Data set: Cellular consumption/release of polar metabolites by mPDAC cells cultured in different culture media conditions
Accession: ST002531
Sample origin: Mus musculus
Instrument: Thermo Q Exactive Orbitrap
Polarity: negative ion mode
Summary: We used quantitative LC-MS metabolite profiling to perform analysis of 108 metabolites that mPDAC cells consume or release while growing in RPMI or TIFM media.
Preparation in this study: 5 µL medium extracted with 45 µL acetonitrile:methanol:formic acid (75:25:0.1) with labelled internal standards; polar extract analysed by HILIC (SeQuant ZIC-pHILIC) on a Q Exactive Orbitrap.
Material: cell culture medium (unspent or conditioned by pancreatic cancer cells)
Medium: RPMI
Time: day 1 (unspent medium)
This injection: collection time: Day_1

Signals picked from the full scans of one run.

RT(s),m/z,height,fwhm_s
532,233.108,6.5e4,11
532,334.858,6.3e4,12
532,233.976,3.6e4,21
532,180.814,1.9e4,10
533,408.842,7.6e4,11
533,216.782,4.6e4,8
533,214.785,4.2e4,7
533,213.786,3.3e4,5
533,165.042,2.7e4,8
533,104.004,2.3e4,7
533,212.787,2.1e4,5
534,251.065,8.6e4,13
534,160.951,2.0e4,34
535,255.824,9.2e4,5
535,312.853,6.5e4,12
535,174.830,4.6e4,10
535,272.982,3.6e4,7
537,176.906,1.6e5,12
537,208.925,1.4e5,12
537,171.833,6.5e4,13
537,270.985,3.3e4,5
537,94.986,3.2e4,8
537,662.391,2.6e4,10
538,170.835,1.6e5,12
538,174.908,1.6e5,13
538,169.835,1.2e5,17
538,168.838,9.9e4,10
538,172.831,9.0e4,10
538,208.963,4.0e4,5
538,149.046,3.6e4,8
538,180.928,3.4e4,7
538,116.036,2.9e4,11
538,188.451,2.5e4,5
539,198.081,1.7e5,11
539,338.032,1.1e5,11
539,159.541,9.4e4,6
539,132.901,8.2e4,23
539,161.843,6.6e4,8
539,159.846,5.6e4,11
539,346.881,5.3e4,11
539,213.930,5.1e4,12
539,208.966,4.9e4,7
540,270.900,1.6e5,13
540,162.844,1.4e5,11
540,164.841,1.2e5,11
540,269.903,9.3e4,8
540,275.100,5.9e4,10
540,166.837,5.5e4,5
540,138.876,5.2e4,13
540,389.892,4.1e4,7
540,133.955,3.6e4,6
540,227.034,3.5e4,8
540,390.877,3.0e4,6
541,273.103,1.6e5,10
541,290.908,1.3e5,17
541,131.958,1.1e5,13
541,252.069,9.5e4,21
541,259.057,7.2e4,12
541,685.195,6.8e4,14
541,136.878,6.0e4,5
541,193.817,4.3e4,8
541,294.404,4.2e4,11
543,217.050,1.8e5,10
543,268.803,1.8e5,12
543,159.536,1.2e5,10
543,266.806,9.5e4,18
543,96.945,8.8e4,5
543,138.989,8.2e4,66
543,234.058,7.4e4,7
543,157.038,7.0e4,6
543,137.893,6.7e4,19
543,469.738,6.6e4,31
543,335.904,5.3e4,11
543,115.993,4.8e4,17
543,201.115,4.2e4,11
543,367.888,3.9e4,11
543,157.052,3.2e4,12
544,96.983,1.6e5,14
544,210.923,7.1e4,12
544,157.909,6.7e4,10
544,414.879,6.4e4,12
544,219.047,6.3e4,10
544,384.525,5.6e4,30
544,261.054,5.5e4,11
544,97.521,5.0e4,32
544,197.527,4.9e4,13
544,74.843,3.8e4,12
544,154.870,3.8e4,8
545,162.840,1.3e5,18
545,316.083,1.1e5,7
545,98.962,1.1e5,11
545,440.875,8.9e4,6
545,334.915,7.5e4,7
545,434.896,6.7e4,8
545,275.937,5.8e4,10
545,433.899,5.5e4,7
545,236.929,5.1e4,6
546,119.987,1.9e5,13
546,152.885,1.9e5,19
546,246.059,1.3e5,11
546,98.959,1.1e5,13
546,234.933,1.0e5,11
546,638.141,1.0e5,10
546,121.984,8.5e4,15
546,152.873,7.9e4,16
546,115.005,7.8e4,19
546,154.882,7.2e4,19
546,92.470,6.4e4,23
546,350.357,6.4e4,11
546,356.918,6.3e4,6
546,312.352,3.8e4,10
546,75.477,3.1e4,11
547,254.940,1.4e5,7
547,98.958,1.4e5,17
547,210.844,1.3e5,16
547,197.959,9.1e4,11
547,208.847,8.8e4,21
547,523.381,7.7e4,11
547,257.926,7.6e4,10
547,145.052,7.4e4,28
547,121.884,4.8e4,19
547,85.197,4.4e4,19
547,176.458,4.3e4,14
547,155.718,3.9e4,12
547,75.796,3.8e4,7
549,74.941,1.4e5,8
549,270.800,1.3e5,14
549,160.843,1.3e5,19
549,98.953,1.0e5,15
549,98.955,8.3e4,15
549,245.160,5.5e4,31
549,104.414,5.5e4,21
549,232.614,5.3e4,38
549,201.636,4.1e4,13
550,150.888,1.8e5,18
550,74.962,1.0e5,20
550,136.864,9.9e4,21
550,865.192,9.2e4,11
550,159.599,8.6e4,24
550,224.297,6.9e4,10
550,85.219,6.3e4,6
550,184.704,6.0e4,21
550,165.602,5.5e4,31
550,188.471,5.0e4,7
550,90.446,4.7e4,25
550,71.795,3.7e4,24
550,74.215,2.9e4,7
551,159.541,1.8e5,12
551,121.034,1.4e5,10
551,150.891,1.3e5,30
551,325.029,7.2e4,8
551,221.007,6.6e4,30
551,95.033,5.6e4,13
551,173.090,5.4e4,27
551,128.692,5.3e4,26
551,411.497,4.8e4,31
551,237.872,4.5e4,45
551,82.636,4.3e4,30
551,74.218,4.2e4,15
551,81.552,4.1e4,16
551,86.409,4.0e4,25
551,73.602,4.0e4,26
551,78.090,3.8e4,14
551,85.228,3.8e4,21
551,73.909,3.7e4,12
552,96.985,2.0e5,7
552,282.035,1.9e5,11
552,396.986,1.5e5,7
552,424.057,1.5e5,10
552,350.364,8.6e4,23
552,335.062,7.8e4,8
552,159.482,7.5e4,21
552,753.657,7.3e4,17
552,264.922,6.6e4,20
552,423.930,6.5e4,12
552,271.320,6.4e4,9
552,118.953,6.4e4,25
552,115.603,6.3e4,17
552,184.063,6.0e4,9
552,144.137,5.8e4,33
552,329.089,5.7e4,6
552,89.206,5.5e4,19
552,107.594,5.4e4,12
552,158.588,5.2e4,16
552,133.802,5.1e4,18
552,146.693,5.1e4,58
552,74.843,4.8e4,18
552,269.129,4.7e4,10
552,88.789,4.5e4,9
552,179.924,4.2e4,11
552,88.799,4.2e4,25
552,91.713,3.7e4,8
552,193.542,3.5e4,15
552,138.039,3.4e4,13
552,84.870,3.3e4,17
552,87.592,3.2e4,27
552,85.192,3.1e4,17
553,241.031,1.0e5,9
553,423.937,9.7e4,23
553,301.904,7.2e4,19
553,256.743,5.9e4,27
553,119.312,5.8e4,13
553,168.752,5.8e4,26
553,119.947,5.5e4,39
553,287.175,5.3e4,21
553,152.923,5.1e4,27
553,162.539,5.1e4,30
553,109.795,4.9e4,43
553,129.057,4.7e4,54
553,141.648,4.7e4,15
553,94.773,4.5e4,28
553,211.733,4.4e4,41
553,123.869,4.4e4,8
553,79.106,4.3e4,21
553,81.197,4.1e4,38
555,135.896,1.7e5,24
555,166.027,1.0e5,19
555,167.838,1.0e5,11
555,252.102,9.5e4,7
555,168.837,8.9e4,8
555,201.804,8.0e4,24
555,586.765,6.5e4,30
555,188.417,6.3e4,26
555,217.059,5.9e4,14
555,216.296,5.8e4,39
555,136.086,5.4e4,15
555,260.797,5.1e4,12
555,85.205,5.0e4,15
555,197.527,4.9e4,13
555,829.234,4.7e4,11
555,80.141,4.6e4,23
555,85.250,4.6e4,28
555,94.782,4.4e4,14
555,130.846,4.2e4,9
555,903.486,4.2e4,20
556,258.984,1.7e5,13
556,260.982,1.4e5,13
556,397.096,1.1e5,14
556,172.832,1.1e5,7
556,220.015,9.5e4,18
556,340.998,8.7e4,12
556,662.389,8.4e4,25
556,823.959,8.4e4,7
556,463.923,8.3e4,8
556,171.833,8.2e4,7
556,667.636,7.3e4,6
556,294.399,6.7e4,19
556,436.948,6.1e4,22
556,405.082,5.9e4,19
556,149.316,5.9e4,20
556,250.849,5.7e4,6
556,138.036,5.5e4,8
556,159.602,5.5e4,16
556,94.974,4.9e4,12
556,74.221,4.6e4,14
556,166.971,4.1e4,7
556,85.208,3.5e4,9
557,220.051,2.0e5,25
557,295.009,1.6e5,25
557,340.993,8.7e4,20
557,272.993,8.5e4,7
557,222.048,6.7e4,12
557,115.984,6.4e4,8
557,98.821,5.6e4,8
557,376.968,5.0e4,5
557,233.045,4.9e4,21
557,289.052,4.9e4,5
557,192.244,4.6e4,35
557,94.204,4.6e4,15
557,260.914,4.2e4,8
557,74.202,3.1e4,9
558,403.085,1.7e5,25
558,284.064,1.1e5,19
559,215.005,1.9e5,9
559,215.068,1.7e5,9
559,257.821,1.5e5,11
559,217.042,1.4e5,26
559,135.069,1.1e5,6
559,215.051,1.1e5,21
559,294.401,5.4e4,39
559,662.411,4.7e4,6
559,128.973,4.2e4,14
560,96.985,1.1e5,7
560,176.011,5.0e4,7
562,255.824,1.7e5,9
562,74.025,1.5e5,7
562,88.005,7.8e4,24
562,237.016,7.3e4,21
562,149.316,4.0e4,41
562,215.117,3.8e4,24
562,523.368,3.7e4,12
562,668.704,3.5e4,9
562,75.796,2.4e4,12
563,425.067,7.1e4,14
563,214.020,3.3e4,7
564,159.544,1.1e5,18
564,212.023,1.1e5,12
564,159.080,5.5e4,8
564,294.014,5.0e4,11
564,218.043,3.9e4,21
564,92.471,3.8e4,8
564,111.021,3.6e4,12
564,395.750,3.2e4,9
564,115.029,2.8e4,14
565,190.040,6.4e4,18
565,103.898,2.7e4,14
565,78.765,2.2e4,7
566,215.061,1.3e5,15
566,176.045,8.8e4,15
566,113.000,4.6e4,6
566,506.350,3.8e4,8
566,201.637,3.2e4,8
566,137.037,3.0e4,11
566,105.986,2.5e4,16
567,326.125,1.0e5,12
567,116.973,9.4e4,24
567,423.931,4.8e4,6
567,214.951,4.1e4,15
567,199.002,3.9e4,9
567,174.018,3.7e4,8
567,121.884,3.6e4,28
567,74.225,3.1e4,16
567,182.065,3.0e4,8
569,865.160,4.5e4,9
569,256.745,4.1e4,25
569,217.062,3.8e4,9
569,206.263,3.6e4,16
569,77.970,3.4e4,23
569,96.168,2.5e4,6
570,129.020,1.7e5,21
570,215.009,9.4e4,11
570,179.049,8.4e4,9
570,134.037,7.9e4,12
570,214.076,5.3e4,13
570,155.060,3.9e4,13
570,471.082,3.6e4,18
570,340.856,3.4e4,9
570,302.130,3.3e4,9
570,217.004,3.1e4,6
570,98.836,2.9e4,21
570,128.998,2.9e4,9
571,340.148,1.3e5,18
571,215.014,6.8e4,5
571,261.061,5.2e4,21
571,94.990,4.1e4,33
571,125.902,3.4e4,19
571,118.981,3.3e4,26
571,173.047,2.7e4,8
571,116.036,2.4e4,11
572,277.035,5.5e4,20
572,417.081,5.3e4,22
572,135.046,5.3e4,24
572,112.986,3.3e4,18
572,179.081,3.0e4,6
572,149.995,2.8e4,6
573,268.097,1.3e5,9
573,216.297,3.4e4,6
573,159.068,3.3e4,7
573,113.000,3.1e4,20
573,99.008,3.0e4,11
573,261.323,2.7e4,8
573,74.233,2.6e4,18
573,179.925,2.5e4,13
573,156.983,2.4e4,14
574,83.014,8.3e4,11
574,125.002,6.2e4,11
574,218.041,4.4e4,12
574,213.065,4.1e4,24
574,116.000,3.6e4,28
574,506.356,3.4e4,8
574,312.352,3.1e4,15
574,115.993,3.0e4,9
574,145.032,2.9e4,9
574,116.109,2.3e4,6
576,276.104,8.2e4,13
576,332.099,6.6e4,9
576,569.155,6.5e4,15
576,212.056,6.1e4,11
576,316.137,5.5e4,8
576,541.073,5.2e4,23
576,464.099,4.9e4,15
576,384.519,4.0e4,22
576,463.998,3.7e4,8
576,188.457,3.6e4,7
576,287.175,3.2e4,38
576,180.067,3.1e4,9
576,117.436,2.8e4,41
576,160.580,2.5e4,6
576,87.592,2.1e4,11
577,141.992,1.2e5,13
577,865.175,5.9e4,12
577,282.068,5.7e4,14
577,97.030,5.3e4,19
577,90.019,5.1e4,21
577,195.081,4.6e4,8
577,138.057,4.0e4,18
577,167.058,3.5e4,25
577,138.009,3.4e4,14
577,541.271,3.1e4,27
577,263.040,2.8e4,11
